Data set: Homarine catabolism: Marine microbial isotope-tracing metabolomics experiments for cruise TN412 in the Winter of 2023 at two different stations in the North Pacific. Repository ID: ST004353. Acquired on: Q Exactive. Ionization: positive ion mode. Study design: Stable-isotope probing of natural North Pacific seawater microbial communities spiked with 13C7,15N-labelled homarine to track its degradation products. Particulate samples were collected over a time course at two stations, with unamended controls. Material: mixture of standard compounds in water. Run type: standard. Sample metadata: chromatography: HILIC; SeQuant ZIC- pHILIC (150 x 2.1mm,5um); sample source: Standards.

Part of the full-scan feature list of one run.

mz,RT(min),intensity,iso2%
243.098,2.97,1.2e5,-
235.081,2.97,6.3e4,-
69.034,2.97,3.3e4,-
114.128,2.97,2.9e4,-
383.400,3.00,1.5e5,-
112.025,3.00,3.6e4,-
96.045,3.00,3.1e4,-
97.040,3.00,3.0e4,-
286.213,3.00,3.0e4,-
112.050,3.01,8.1e4,-
112.174,3.01,6.8e4,-
112.176,3.03,4.2e4,-
250.129,3.03,2.9e4,-
330.264,3.03,2.8e4,-
167.093,3.03,2.6e4,-
213.094,3.04,3.3e4,-
319.055,3.04,3.1e4,-
132.102,3.04,3.1e4,-
193.002,3.04,3.0e4,-
262.129,3.04,2.9e4,-
141.113,3.06,3.3e4,-
350.057,3.06,3.2e4,-
112.002,3.06,2.8e4,-
178.986,3.06,2.7e4,-
498.150,3.07,3.2e4,-
116.053,3.07,2.9e4,-
401.248,3.07,2.8e4,-
89.060,3.10,3.8e4,-
358.234,3.10,3.0e4,-
250.051,3.12,6.1e4,-
157.097,3.12,3.6e4,-
551.134,3.12,3.1e4,-
82.053,3.14,2.9e4,-
145.986,3.14,2.8e4,-
167.107,3.17,2.7e4,-
75.100,3.18,1.1e5,-
292.014,3.18,7.2e4,-
165.114,3.18,4.8e4,-
105.045,3.18,4.3e4,-
80.050,3.20,1.1e5,-
96.056,3.20,3.1e4,-
208.107,3.20,2.9e4,-
245.095,3.20,2.8e4,-
112.062,3.21,1.3e5,-
212.074,3.21,1.1e5,-
362.984,3.21,5.3e4,-
108.081,3.21,3.3e4,-
288.290,3.21,3.0e4,-
244.264,3.21,2.9e4,-
114.128,3.21,2.9e4,-
100.040,3.21,2.8e4,-
180.138,3.23,6.8e4,-
97.040,3.23,4.9e4,-
164.136,3.23,4.5e4,-
405.200,3.23,3.9e4,-
69.045,3.23,3.1e4,-
120.066,3.23,2.9e4,-
142.123,3.23,2.7e4,-
262.165,3.24,4.8e4,-
96.045,3.24,4.3e4,-
365.207,3.24,4.2e4,-
215.088,3.24,3.3e4,-
86.032,3.24,2.7e4,-
157.050,3.26,3.7e4,-
103.095,3.26,3.5e4,-
97.077,3.26,3.1e4,-
195.006,3.27,6.3e4,-
134.064,3.27,3.4e4,-
107.086,3.27,2.8e4,-
186.185,3.27,2.7e4,-
114.128,3.29,2.9e4,-
203.104,3.29,2.9e4,-
153.077,3.30,1.5e5,-
216.095,3.30,4.7e4,-
85.077,3.30,4.5e4,-
114.113,3.30,3.0e4,-
473.198,3.32,1.1e5,-
234.185,3.32,5.3e4,-
111.067,3.32,3.6e4,-
257.267,3.33,4.5e4,-
177.055,3.33,4.2e4,-
228.123,3.33,3.7e4,-
88.051,3.33,3.4e4,-
107.967,3.33,2.9e4,-
104.043,3.33,2.7e4,-
98.985,3.35,4.8e4,-
217.089,3.35,4.1e4,-
139.988,3.35,3.4e4,-
115.123,3.35,3.3e4,-
227.032,3.35,3.1e4,-
112.076,3.35,3.0e4,-
236.149,3.36,1.8e5,-
215.077,3.36,3.6e4,-
310.311,3.36,3.6e4,-
199.181,3.36,3.5e4,-
93.045,3.36,2.8e4,-
142.082,3.38,4.0e4,-
288.013,3.38,3.4e4,-
106.066,3.39,5.0e4,-
151.097,3.39,3.9e4,-
362.023,3.39,3.1e4,-
238.069,3.41,4.5e4,-
343.296,3.41,4.1e4,-
172.069,3.41,3.7e4,-
122.071,3.42,2.0e5,-
279.159,3.42,5.4e4,-
228.232,3.44,5.2e4,-
213.093,3.44,4.1e4,-
112.176,3.44,3.9e4,-
140.513,3.44,3.8e4,-
112.200,3.44,3.6e4,-
354.051,3.47,5.9e4,-
216.095,3.47,4.7e4,-
340.348,3.47,3.9e4,-
105.045,3.50,6.2e4,-
255.022,3.50,6.1e4,-
339.004,3.50,5.9e4,-
195.088,3.50,4.8e4,-
171.000,3.50,4.7e4,-
405.200,3.50,4.2e4,-
62.061,3.51,1.4e5,-
448.116,3.51,6.2e4,-
139.653,3.51,3.2e4,-
384.359,3.53,4.6e4,-
109.102,3.54,4.8e4,-
109.076,3.54,4.0e4,-
142.089,3.56,7.0e4,-
362.984,3.56,4.0e4,-
215.088,3.57,4.9e4,-
251.985,3.57,3.6e4,-
555.177,3.59,1.1e5,-
362.023,3.59,7.0e4,-
256.059,3.59,5.0e4,-
67.055,3.60,9.5e4,-
461.161,3.60,7.5e4,-
492.324,3.60,7.4e4,-
178.123,3.60,7.0e4,-
212.061,3.62,1.0e5,-
188.092,3.62,8.3e4,-
77.039,3.62,8.1e4,-
123.071,3.62,5.9e4,-
163.076,3.62,4.7e4,-
102.047,3.64,7.5e4,-
532.440,3.64,6.2e4,-
137.164,3.64,4.0e4,-
95.025,3.65,1.3e5,-
168.123,3.65,6.6e4,-
199.169,3.65,5.6e4,-
365.207,3.65,4.2e4,-
77.039,3.67,9.6e4,-
175.060,3.67,8.0e4,-
166.010,3.67,7.8e4,-
489.193,3.67,6.7e4,-
166.235,3.67,6.2e4,-
101.071,3.67,6.0e4,-
144.081,3.68,1.4e5,-
229.068,3.68,1.3e5,-
474.156,3.68,1.3e5,-
223.046,3.68,7.7e4,-
89.108,3.68,7.4e4,-
140.107,3.68,6.7e4,-
112.087,3.70,7.7e4,-
337.047,3.70,6.9e4,-
192.087,3.71,1.6e5,-
416.103,3.71,7.8e4,-
107.071,3.71,5.5e4,-
165.569,3.76,8.6e4,-
166.679,3.76,8.6e4,-
367.094,3.76,7.0e4,-
233.113,3.76,7.0e4,-
126.092,3.76,4.4e4,-
119.069,3.77,2.1e5,-
112.421,3.77,5.2e4,-
95.050,3.79,9.9e4,-
123.092,3.79,8.7e4,-
528.212,3.79,5.9e4,-
117.055,3.79,5.8e4,-
115.076,3.79,5.5e4,-
444.128,3.79,5.0e4,-
89.071,3.79,4.9e4,-
217.107,3.79,4.6e4,-
163.075,3.79,3.8e4,-
248.113,3.80,5.0e4,-
60.065,3.80,3.7e4,-
343.295,3.82,5.6e4,-
151.097,3.82,5.5e4,-
255.022,3.82,4.5e4,-
153.139,3.82,3.9e4,-
547.148,3.83,1.7e5,-
93.041,3.83,1.0e5,-
64.017,3.85,6.6e4,-
256.059,3.85,6.5e4,-
362.023,3.85,5.3e4,-
195.123,3.85,5.0e4,-
212.033,3.86,1.1e5,-
111.056,3.86,6.2e4,-
463.197,3.88,1.4e5,-
84.064,3.88,7.4e4,-
102.128,3.91,3.3e4,-
112.050,3.92,8.2e4,-
